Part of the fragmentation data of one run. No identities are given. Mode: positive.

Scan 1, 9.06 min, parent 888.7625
571.4683 8
573.4874 12
575.5026 20
577.5156 3
589.4790 12
590.4839 3
591.4926 16
597.4836 16
599.5004 5
601.5159 23
615.4915 11
617.5069 5
835.7141 4
853.7244 97
871.7317 12
888.7585 100

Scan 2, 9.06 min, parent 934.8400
88.1133 42
277.2147 5
339.2884 7
341.3146 6
491.3799 20
577.5291 5
589.4727 13
603.5357 21
605.5527 41
606.5413 7
615.5007 59
617.5133 71
633.4937 16
634.4999 5
635.5137 13
635.5341 5
637.4824 6
643.5195 10
661.4887 6
775.6302 16
775.6552 10
785.6810 5
881.7455 17
881.7759 7
899.7631 100
917.7419 11
917.7839 19
931.8553 5

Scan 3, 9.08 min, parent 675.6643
360.3521 19
640.6268 100
675.6640 10

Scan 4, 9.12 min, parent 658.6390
360.3508 16
640.6269 100

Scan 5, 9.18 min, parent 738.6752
437.3608 4
438.3652 10
439.3742 23
440.3806 40
441.3835 32
464.3801 5
465.3869 7
466.3962 7
467.3989 6
491.4073 4
492.4116 13
493.4144 16
494.4268 4
495.4292 5
519.4390 20
520.4425 73
521.4459 100
522.4581 6
523.4592 9
548.4733 12
549.4773 20
551.4938 4
576.5045 4
577.5082 7
721.6204 4

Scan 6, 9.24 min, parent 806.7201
88.1138 38
521.4549 3
533.4174 2
547.4711 6
549.4857 8
575.5016 62
577.5165 5
603.5328 8
789.6602 3
806.7130 100

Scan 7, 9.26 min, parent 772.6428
161.1338 4
473.3595 8
499.3755 12
501.3934 8
527.4099 9
549.4847 71
712.5607 2
767.6150 3
772.6429 100

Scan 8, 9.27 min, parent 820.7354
88.1134 2
100.1131 2
102.1288 14
453.3613 1
467.3755 2
473.3360 1
520.4271 1
521.4129 1
521.4512 5
523.4259 1
523.4669 4
537.4072 1
547.4727 6
549.4854 4
551.4966 2
563.4888 1
565.5157 1
575.4967 2
575.5268 2
577.4914 1
577.5213 2
589.5032 1
603.5314 2
697.5831 1
760.5974 5
803.6661 1
803.6937 1
820.7333 100

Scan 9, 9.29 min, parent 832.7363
88.1138 33
521.4536 4
535.3289 1
547.4658 2
559.3336 1
573.4891 5
575.4996 14
601.5176 17
603.5273 2
815.6670 3
832.7316 100

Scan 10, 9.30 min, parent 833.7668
88.1136 100
89.1167 12
521.4568 5
522.4573 11
548.4788 4
550.4821 3
573.4863 5
574.4904 12
575.5006 11
576.5023 25
601.5172 13
602.5198 43
604.5374 7
767.6253 4
816.6663 4
816.6989 3
831.0783 5

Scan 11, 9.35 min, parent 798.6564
161.1330 4
391.2826 3
501.3924 16
525.3904 26
575.5002 68
798.6562 100

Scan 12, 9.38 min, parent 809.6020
88.1132 11
89.1166 2
102.1290 1
521.4568 1
536.4344 1
549.4862 1
550.4813 3
573.4885 1
577.5140 2
578.5076 3
601.5088 1
792.5099 1
809.5994 100

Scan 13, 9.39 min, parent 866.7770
547.4702 4
549.4863 38
550.4908 5
551.4993 30
565.4761 3
566.4834 7
567.4880 7
575.5002 55
577.5171 73
578.5209 6
579.5270 8
591.4978 3
592.4999 14
593.5046 19
595.5195 3
603.5320 3
620.5280 3
621.5356 4
831.7394 16
849.7521 16
866.7714 100

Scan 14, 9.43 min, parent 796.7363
102.1286 54
796.7328 100

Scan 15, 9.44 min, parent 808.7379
88.1138 39
521.4565 2
549.4854 16
577.5157 19
808.7333 100

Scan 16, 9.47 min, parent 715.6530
356.3112 1
412.3535 3
413.3504 4
414.3583 1
439.3842 3
440.3801 12
441.3854 19
442.3891 15
445.2065 1
468.4046 8
469.4127 5
470.3938 1
470.4191 5
496.4392 6
497.4413 12
498.4477 13
524.4773 8
525.4771 6
525.5104 1
526.4754 5
526.4975 2
552.5086 3
553.4914 2
553.5134 2
554.5090 10
715.6534 100

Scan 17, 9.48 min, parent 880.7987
551.5034 24
561.4877 9
563.5031 100
564.4968 11
565.5207 39
575.5048 28
577.5212 76
578.5217 9
579.5264 9
580.4991 5
581.5142 6
589.5135 78
591.5319 40
598.4785 5
598.5116 5
600.5312 10
603.5319 21
606.5405 5
607.5151 11
621.5412 8
624.5165 8
795.6106 6
795.6454 26
819.6116 6
820.6034 52
845.7534 43
863.6715 13
863.7739 41

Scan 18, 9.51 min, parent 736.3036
184.0661 15
439.3775 46
519.4363 100
718.7003 29

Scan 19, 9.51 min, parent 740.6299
438.3644 11
439.3745 32
440.3819 55
441.3829 43
465.3907 39
466.3958 100
467.3991 95
468.4092 15
469.4159 14
493.4193 11
494.4285 36
495.4295 43
496.4458 8
497.4462 10
521.4520 15
522.4572 51
523.4608 75
524.4760 28
525.4781 35
550.4888 19
551.4954 34
552.5028 9
553.5087 18
577.5130 6
578.5220 34
579.5219 63
607.5558 12
723.6425 6

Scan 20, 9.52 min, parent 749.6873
355.3033 10
465.3839 5
467.4030 7
468.4176 10
469.4155 8
493.4007 6
493.4666 5
495.4401 7
520.5057 5
521.4786 5
523.4740 4
547.4666 5
577.5018 4
714.6075 4
714.6460 100
749.6832 26

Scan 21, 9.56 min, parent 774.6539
161.1329 2
473.3592 2
501.3912 16
520.5049 3
529.4261 2
546.4719 1
551.4999 40
573.4906 1
574.4941 3
602.5214 2
756.6519 2
774.6616 100

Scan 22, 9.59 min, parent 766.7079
464.3830 6
465.3905 15
466.3941 35
467.4061 86
468.4125 46
469.4138 40
491.4064 21
492.4109 71
493.4187 100
494.4266 9
495.4366 34
520.4437 21
521.4513 82
522.4642 5
523.4636 10
547.4667 5
548.4727 18
549.4827 84
550.4888 12
551.4926 18
575.4979 6
576.5046 33
577.5096 81
578.5212 26
579.5256 45
604.5359 5
605.5359 13
749.6570 6

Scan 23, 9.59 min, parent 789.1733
184.0715 13
487.3668 67
489.3896 42
491.4004 94
491.4228 25
493.4041 55
493.4238 38
495.4421 25
517.4163 52
543.4383 18
545.4454 51
549.4769 27
550.4808 53
565.5220 68
571.4623 41
575.4973 100
577.5171 46
578.4893 9
600.5110 19
605.5315 9
605.5541 28
773.6503 11

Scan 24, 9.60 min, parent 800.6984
161.1326 5
501.3908 23
527.4080 38
577.5167 100

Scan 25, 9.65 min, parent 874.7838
74.0972 1
88.1129 2
102.1285 12
561.5264 1
563.5078 1
575.5010 11
576.5090 1
577.5192 7
578.5228 1
592.4801 1
594.4625 1
596.4780 1
601.5157 11
603.5367 2
617.5178 1
618.5249 2
839.7461 1
857.7309 1
857.7676 3
871.9583 1
874.7740 100

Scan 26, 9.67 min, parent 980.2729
102.1262 2
207.0322 1
221.0859 3
265.0178 2
267.0015 2
281.0487 8
295.1039 1
325.0001 1
341.0171 5
355.0702 9
369.1202 4
415.0176 1
415.0278 2
429.0816 6
429.1019 3
503.0989 10
503.1259 2
651.1469 2
655.4919 2
821.6586 9
822.6530 9
895.7343 3
898.6788 2
922.7524 2
944.7890 1
963.7147 14
963.7516 2
980.2763 100

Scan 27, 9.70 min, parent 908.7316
547.4659 5
577.5152 16
589.5162 5
591.5320 100
599.5029 7
601.5201 16
603.5298 38
605.5448 11
606.5383 5
607.5244 5
608.5232 4
609.4530 5
609.4915 4
611.4571 6
617.5480 21
619.5717 4
621.5278 5
635.5160 7
823.6697 14
848.6215 13
848.6704 13
873.7275 5
873.7825 23
891.6949 100
891.7996 9
891.8228 4
900.6810 7
905.8334 7

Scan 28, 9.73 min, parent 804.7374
263.2375 4
505.4241 41
507.4404 100
509.4562 15
517.4231 6
519.4406 36
521.4567 7
522.5242 8
531.4408 14
533.4556 25
545.4559 36
547.4709 12
559.4695 15
561.4872 30
573.4871 15
575.5031 13
587.5021 39
589.5178 9
601.5164 32
603.5352 4
769.6694 4
787.6822 18

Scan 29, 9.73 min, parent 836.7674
88.1139 43
549.4865 5
563.4679 2
577.5175 58
819.6990 2
836.7636 100

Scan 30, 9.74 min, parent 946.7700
491.3704 5
493.3824 5
547.4751 9
575.5023 7
597.4899 7
599.4937 11
601.5142 30
602.5173 9
603.5304 32
604.5281 4
605.5487 10
619.5319 8
621.5288 6
627.5277 5
629.5461 27
631.5634 29
645.5353 6
646.5442 30
647.5556 48
648.5669 10
649.5656 20
650.5328 6
761.6569 5
893.7874 5
911.8014 87
929.7953 16
929.8256 9
946.7731 100

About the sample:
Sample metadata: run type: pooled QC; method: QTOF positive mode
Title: Metabolomics Workbench ST000777 - GNPS - Metabolic Adaptations to Chronic and Acute Exercise in Overweight Adults (ATX-Study) preliminary data
Tags: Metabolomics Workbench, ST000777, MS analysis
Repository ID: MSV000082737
